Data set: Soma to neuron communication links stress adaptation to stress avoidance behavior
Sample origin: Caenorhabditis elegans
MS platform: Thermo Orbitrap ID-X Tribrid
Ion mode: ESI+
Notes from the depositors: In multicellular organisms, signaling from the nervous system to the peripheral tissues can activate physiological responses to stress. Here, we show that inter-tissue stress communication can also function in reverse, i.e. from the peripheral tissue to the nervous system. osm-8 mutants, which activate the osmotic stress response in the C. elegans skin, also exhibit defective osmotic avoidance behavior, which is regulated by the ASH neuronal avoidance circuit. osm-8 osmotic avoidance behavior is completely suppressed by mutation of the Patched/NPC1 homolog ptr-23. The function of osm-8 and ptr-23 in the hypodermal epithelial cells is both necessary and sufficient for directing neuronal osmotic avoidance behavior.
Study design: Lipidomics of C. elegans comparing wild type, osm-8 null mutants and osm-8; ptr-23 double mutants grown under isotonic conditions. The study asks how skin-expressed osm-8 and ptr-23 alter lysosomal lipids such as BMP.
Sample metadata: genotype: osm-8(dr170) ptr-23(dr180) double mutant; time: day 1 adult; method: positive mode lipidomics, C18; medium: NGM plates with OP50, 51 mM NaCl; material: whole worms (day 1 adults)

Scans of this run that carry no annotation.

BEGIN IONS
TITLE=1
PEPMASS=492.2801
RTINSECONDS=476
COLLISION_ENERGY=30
263.5084 66
188.5462 70
102.1275 100
END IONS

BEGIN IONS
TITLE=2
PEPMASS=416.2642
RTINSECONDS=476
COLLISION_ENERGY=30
237.8715 69
159.8900 98
146.0220 91
119.0851 100
92.9754 79
88.9292 80
88.1123 100
END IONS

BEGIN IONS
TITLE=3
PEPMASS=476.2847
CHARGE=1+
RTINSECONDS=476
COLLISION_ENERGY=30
413.9682 88
407.7350 99
198.1008 95
180.8772 83
54.9623 100
END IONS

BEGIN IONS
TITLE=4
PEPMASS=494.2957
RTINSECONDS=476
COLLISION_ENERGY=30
281.6509 100
70.5106 95
END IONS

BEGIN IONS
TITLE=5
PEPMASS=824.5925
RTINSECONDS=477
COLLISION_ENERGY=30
598.1350 4
524.3096 7
502.3314 8
383.7975 4
184.0730 100
156.0470 4
101.8569 3
END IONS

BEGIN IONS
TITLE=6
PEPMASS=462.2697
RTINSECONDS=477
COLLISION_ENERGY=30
254.1908 100
147.1784 89
120.4649 98
99.9456 88
87.1524 90
67.2403 81
END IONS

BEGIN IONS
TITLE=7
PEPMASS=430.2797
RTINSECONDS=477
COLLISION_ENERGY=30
228.6333 74
108.9874 100
88.1126 84
54.4375 75
53.5254 73
52.0470 83
END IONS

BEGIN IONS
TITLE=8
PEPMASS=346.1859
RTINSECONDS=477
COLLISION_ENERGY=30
224.3453 83
194.6722 84
190.3062 85
112.0693 100
END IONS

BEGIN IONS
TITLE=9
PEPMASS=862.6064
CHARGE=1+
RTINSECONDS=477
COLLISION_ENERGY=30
804.5535 5
184.0732 100
124.9995 1
END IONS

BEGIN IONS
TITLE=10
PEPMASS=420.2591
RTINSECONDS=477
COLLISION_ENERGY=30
397.9771 99
340.1641 100
119.0684 96
65.8863 81
END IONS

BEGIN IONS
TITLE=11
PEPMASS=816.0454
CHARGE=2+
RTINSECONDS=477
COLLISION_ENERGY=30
827.5333 1
826.5308 3
767.4617 3
646.4887 2
644.4728 3
643.4722 6
632.4741 3
524.3135 2
502.3299 2
185.0758 1
184.0732 100
END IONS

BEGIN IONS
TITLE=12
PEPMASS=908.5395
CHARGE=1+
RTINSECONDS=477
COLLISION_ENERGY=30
866.3726 11
826.5358 44
767.4654 34
718.4341 10
643.4694 100
184.0744 22
146.9816 44
142.8300 10
107.0462 9
END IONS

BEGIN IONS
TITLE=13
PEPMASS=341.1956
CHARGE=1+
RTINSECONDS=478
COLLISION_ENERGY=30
194.1065 93
137.0959 100
128.9794 90
89.9537 79
END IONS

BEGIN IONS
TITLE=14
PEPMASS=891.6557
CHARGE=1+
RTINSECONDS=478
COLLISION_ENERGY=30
829.1768 24
584.7729 20
184.0730 100
178.8879 19
END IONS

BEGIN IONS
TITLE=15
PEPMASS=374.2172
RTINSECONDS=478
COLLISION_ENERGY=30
187.4031 99
121.3161 91
90.9753 96
60.7490 100
END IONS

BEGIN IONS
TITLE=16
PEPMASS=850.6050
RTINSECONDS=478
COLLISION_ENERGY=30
667.4734 29
184.0729 100
177.8893 9
177.8575 10
146.1758 9
END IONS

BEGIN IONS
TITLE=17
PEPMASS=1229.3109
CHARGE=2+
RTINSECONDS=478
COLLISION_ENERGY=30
1151.0488 7
827.5414 55
826.5377 84
769.4655 9
768.4651 45
767.4575 55
645.4851 17
644.4725 64
643.4701 100
610.9110 8
349.8740 7
184.0737 12
END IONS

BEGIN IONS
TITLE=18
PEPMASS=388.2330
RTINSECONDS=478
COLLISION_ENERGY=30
289.5222 43
268.1211 37
133.6083 44
109.2987 38
88.1119 100
61.7562 41
55.4548 37
END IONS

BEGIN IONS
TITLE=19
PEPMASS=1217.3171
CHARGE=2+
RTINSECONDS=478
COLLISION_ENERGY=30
1181.9907 4
1139.7966 4
1097.8473 5
827.5386 9
826.5314 23
805.5548 7
804.5494 10
768.4652 4
767.4639 17
644.4758 16
643.4691 31
524.3159 14
502.3293 11
291.6827 5
252.9948 4
185.0773 5
184.0730 100
END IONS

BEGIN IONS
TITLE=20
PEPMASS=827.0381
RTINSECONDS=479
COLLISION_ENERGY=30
768.4651 12
767.4612 24
644.4722 44
643.4689 100
622.4924 4
621.4875 10
524.3132 1
487.2238 3
465.2376 3
338.2762 1
337.2734 6
184.0730 9
147.9851 1
146.9816 76
133.1005 1
131.0843 2
123.1165 1
121.1008 1
119.0850 2
109.1009 1
95.0853 3
93.0696 1
91.0539 1
END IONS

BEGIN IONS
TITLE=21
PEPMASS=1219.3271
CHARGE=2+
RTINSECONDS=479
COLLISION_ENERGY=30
1286.3925 14
502.3255 22
391.1453 15
184.0739 100
END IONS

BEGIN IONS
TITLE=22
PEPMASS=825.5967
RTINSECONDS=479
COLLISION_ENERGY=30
767.4590 23
643.4696 100
643.3284 1
621.4877 9
595.5485 1
487.2263 2
465.2365 2
337.2724 5
263.2361 1
189.1625 1
185.0768 3
184.0730 20
146.9816 55
121.1011 2
109.1014 1
95.0856 1
91.0538 2
END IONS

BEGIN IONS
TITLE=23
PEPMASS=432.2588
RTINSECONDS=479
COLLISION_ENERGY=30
327.9131 58
141.3008 59
105.2976 61
88.1120 100
67.4000 58
63.6613 56
END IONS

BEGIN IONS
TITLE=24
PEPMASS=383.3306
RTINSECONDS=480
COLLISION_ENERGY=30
383.3309 100
218.2440 30
181.1779 33
164.0967 33
101.1068 30
62.0513 32
END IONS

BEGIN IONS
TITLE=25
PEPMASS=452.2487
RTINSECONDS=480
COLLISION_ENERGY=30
126.9990 83
73.3379 77
62.8395 80
50.1298 100
END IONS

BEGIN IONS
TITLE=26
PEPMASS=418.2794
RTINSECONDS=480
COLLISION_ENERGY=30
344.1625 77
315.7816 89
314.8424 76
311.0536 100
305.1274 79
256.7651 71
254.9117 71
212.0403 62
191.0241 64
165.8746 66
147.0390 60
139.8645 60
138.1103 69
136.9714 58
135.8677 72
134.8259 70
130.9293 70
127.8674 68
121.8879 67
118.9386 75
104.8636 67
104.0223 72
88.8957 79
77.0637 75
74.0188 61
70.9781 71
68.9570 55
66.9039 59
62.9471 84
62.8862 62
59.9091 65
59.0240 66
54.9288 66
53.0003 72
END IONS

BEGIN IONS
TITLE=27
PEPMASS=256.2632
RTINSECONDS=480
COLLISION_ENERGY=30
256.2629 100
105.7678 14
END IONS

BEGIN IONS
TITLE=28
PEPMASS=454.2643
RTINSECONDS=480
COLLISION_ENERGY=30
327.5854 73
178.3972 71
122.1173 100
54.7844 84
51.7145 86
END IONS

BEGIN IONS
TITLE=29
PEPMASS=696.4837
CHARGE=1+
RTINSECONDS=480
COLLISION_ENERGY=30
628.3538 8
210.9988 9
133.0648 13
119.0853 100
END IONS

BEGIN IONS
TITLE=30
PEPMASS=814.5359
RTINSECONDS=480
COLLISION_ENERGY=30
800.1901 4
645.4897 9
631.4717 5
601.2396 4
524.3163 7
398.0963 4
299.2779 4
201.1266 4
184.0732 100
170.0575 5
146.9823 7
131.0863 6
119.0850 5
105.0696 5
93.0695 4
91.0848 3
91.0547 5
86.0963 10
END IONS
